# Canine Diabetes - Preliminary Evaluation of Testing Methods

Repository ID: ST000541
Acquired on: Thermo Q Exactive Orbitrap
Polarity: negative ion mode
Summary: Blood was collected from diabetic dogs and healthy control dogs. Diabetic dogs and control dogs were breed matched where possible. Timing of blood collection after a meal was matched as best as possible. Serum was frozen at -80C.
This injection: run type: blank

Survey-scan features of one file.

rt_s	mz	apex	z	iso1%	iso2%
864	170.0569	2.1e4	-	-	-
864	115.0147	2.0e4	-	-	-
865	164.0658	2.7e4	-	-	-
865	112.9987	9.3e4	-	-	-
865	137.9864	2.1e4	-	-	-
865	820.5603	2.3e4	-	-	-
865	116.7945	2.2e4	-	-	-
865	93.0283	3.2e4	-	-	-
865	152.9254	2.1e4	-	-	-
865	169.8340	6.5e4	-	-	-
866	764.5234	2.5e4	-	-	-
866	340.8586	2.5e4	-	-	-
866	135.9026	2.8e4	-	-	-
866	90.9806	3.4e4	-	-	-
867	141.0305	8.7e4	-	-	-
867	137.0354	7.9e4	-	-	-
867	155.0461	6.9e4	-	-	-
867	112.0041	6.5e4	-	-	-
867	126.0196	5.4e4	-	-	-
867	129.0307	5.2e4	-	-	-
867	110.0249	4.7e4	-	-	-
867	179.0574	4.7e4	-	-	-
867	116.0353	4.6e4	-	-	-
867	128.0356	4.6e4	-	-	-
867	144.0308	4.6e4	-	-	-
867	151.0624	4.6e4	-	-	-
867	183.9339	4.5e4	-	-	-
867	153.0306	4.3e4	-	-	-
867	229.9157	3.8e4	-	-	-
867	138.0309	3.8e4	-	-	-
867	182.0568	3.7e4	-	-	-
867	143.0460	3.7e4	-	-	-
867	196.0725	3.5e4	-	-	-
867	177.0418	3.5e4	-	-	-
867	171.9105	3.3e4	-	-	-
867	139.0511	3.2e4	-	-	-
867	156.0566	3.1e4	-	-	-
867	181.0730	2.8e4	-	-	-
867	196.0628	2.7e4	-	-	-
867	367.2461	2.6e4	-	-	-
867	115.0515	2.6e4	-	-	-
867	176.0576	2.5e4	-	-	-
867	189.0417	2.4e4	-	-	-
867	211.0737	2.4e4	-	-	-
867	156.0309	2.3e4	-	-	-
867	209.0677	2.2e4	-	-	-
867	129.0201	2.2e4	-	-	-
867	174.0421	2.0e4	-	-	-
867	904.5303	2.2e4	-	-	-
867	116.9619	1.2e5	1	15	-
868	818.5335	3.4e4	-	-	-
868	116.7956	2.5e4	-	-	-
868	840.5857	2.3e4	-	-	-
868	330.8989	2.2e4	-	-	-
868	135.9026	2.8e4	-	-	-
868	816.5254	6.0e4	-	-	-
868	167.8366	5.3e4	-	-	-
868	112.0153	2.6e4	-	-	-
868	165.9057	2.2e4	-	-	-
869	151.0125	2.4e4	-	-	-
869	842.5467	2.9e4	-	-	-
869	123.0314	2.1e4	-	-	-
869	87.0195	2.3e4	-	-	-
869	201.0781	2.0e4	-	-	-
869	90.9809	3.6e4	-	-	-
870	141.0305	4.5e4	-	-	-
870	126.0199	3.5e4	-	-	-
870	128.0354	3.1e4	-	-	-
870	112.0042	2.2e4	-	-	-
870	870.5510	2.7e4	-	-	-
870	286.9437	2.7e4	-	-	-
870	257.2122	2.5e4	-	-	-
870	288.9409	2.4e4	-	-	-
870	742.5383	2.3e4	-	-	-
871	894.5477	1.0e5	-	-	-
871	269.2121	2.1e4	-	-	-
871	135.9025	2.3e4	-	-	-
872	196.0250	3.0e4	-	-	-
872	210.8211	2.5e4	-	-	-
872	116.7954	2.2e4	-	-	-
872	354.8285	2.1e4	-	-	-
872	813.5840	2.1e4	-	-	-
872	158.9405	3.8e4	-	-	-
872	264.8590	2.9e4	-	-	-
872	342.8547	2.5e4	-	-	-
873	212.9791	3.2e4	-	-	-
873	885.5482	2.6e4	-	-	-
873	792.5341	2.1e4	-	-	-
873	171.8314	3.9e4	-	-	-
873	135.9026	2.5e4	-	-	-
873	84.9508	2.2e4	-	-	-
874	900.5001	5.8e4	-	-	-
874	817.5348	3.4e4	-	-	-
874	875.4934	2.9e4	-	-	-
874	117.0289	3.0e4	-	-	-
874	367.2462	3.0e4	-	-	-
874	119.0611	2.3e4	-	-	-
875	182.9501	3.8e4	-	-	-
875	164.0579	2.8e4	-	-	-
875	211.0737	2.1e4	-	-	-
